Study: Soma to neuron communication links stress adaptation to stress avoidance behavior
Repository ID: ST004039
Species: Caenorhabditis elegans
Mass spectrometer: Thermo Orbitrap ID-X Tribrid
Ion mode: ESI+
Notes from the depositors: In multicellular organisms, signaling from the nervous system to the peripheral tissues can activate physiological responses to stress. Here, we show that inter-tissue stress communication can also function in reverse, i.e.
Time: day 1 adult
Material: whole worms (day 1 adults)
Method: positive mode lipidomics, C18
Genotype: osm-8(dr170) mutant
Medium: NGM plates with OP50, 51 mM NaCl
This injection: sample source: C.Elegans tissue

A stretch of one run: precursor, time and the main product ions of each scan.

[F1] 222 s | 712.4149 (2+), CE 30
184.0732 999
202.1074 44
216.1237 78
360.1644 73
529.3499 138
533.3324 47
605.3541 43
653.3448 178
712.4227 207

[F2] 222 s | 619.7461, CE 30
184.0732 999

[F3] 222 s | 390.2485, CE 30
67.0698 693
88.1118 999
99.0440 672
144.9574 531
149.0237 924

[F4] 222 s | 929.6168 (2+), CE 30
166.1583 158
184.0733 564
184.1691 202
185.0773 52
202.1082 83
284.1874 62
285.1830 90
341.2445 221
385.2685 67
423.3187 82
485.2779 60
618.4097 65
658.9489 52
759.4877 56
778.5122 65
779.0179 69
894.5695 103
929.6188 999
1051.6382 58
1151.7441 83
1391.9039 52
1434.9288 75

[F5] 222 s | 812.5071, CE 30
184.0732 999
812.4999 51

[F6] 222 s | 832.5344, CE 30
184.0732 999
832.5458 49

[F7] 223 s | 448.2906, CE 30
88.1118 999
95.0853 633
124.9983 471
164.1365 466
184.0746 504
304.2336 787

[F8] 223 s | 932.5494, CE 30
184.0731 999

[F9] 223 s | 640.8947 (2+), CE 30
166.1594 94
184.0730 92
202.1070 220
216.1229 999
217.1263 131
284.1858 128
284.6828 142
285.1824 128
298.2009 183
325.7219 115
391.7438 278
392.2461 106
432.7817 171
485.2884 163
499.2969 114
533.3322 282
533.8342 209
584.2521 89
640.8948 377
699.4052 112
982.5819 231
983.5858 95

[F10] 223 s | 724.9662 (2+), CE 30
166.1590 112
184.0731 242
184.1694 219
202.1073 156
216.1229 508
285.1816 113
298.2013 103
375.7658 81
476.3177 151
485.2850 90
517.3570 147
533.3323 82
574.3720 118
574.8740 95
617.9056 214
618.4085 132
724.9664 999
768.4658 82
868.5491 89
982.5823 84
1151.7280 150
1265.7538 82

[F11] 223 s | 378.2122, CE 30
55.0541 596
57.0334 511
79.9286 390
95.0849 483
97.0648 694
99.0439 999
123.0806 663
184.0747 514

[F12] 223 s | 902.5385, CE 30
184.0730 999
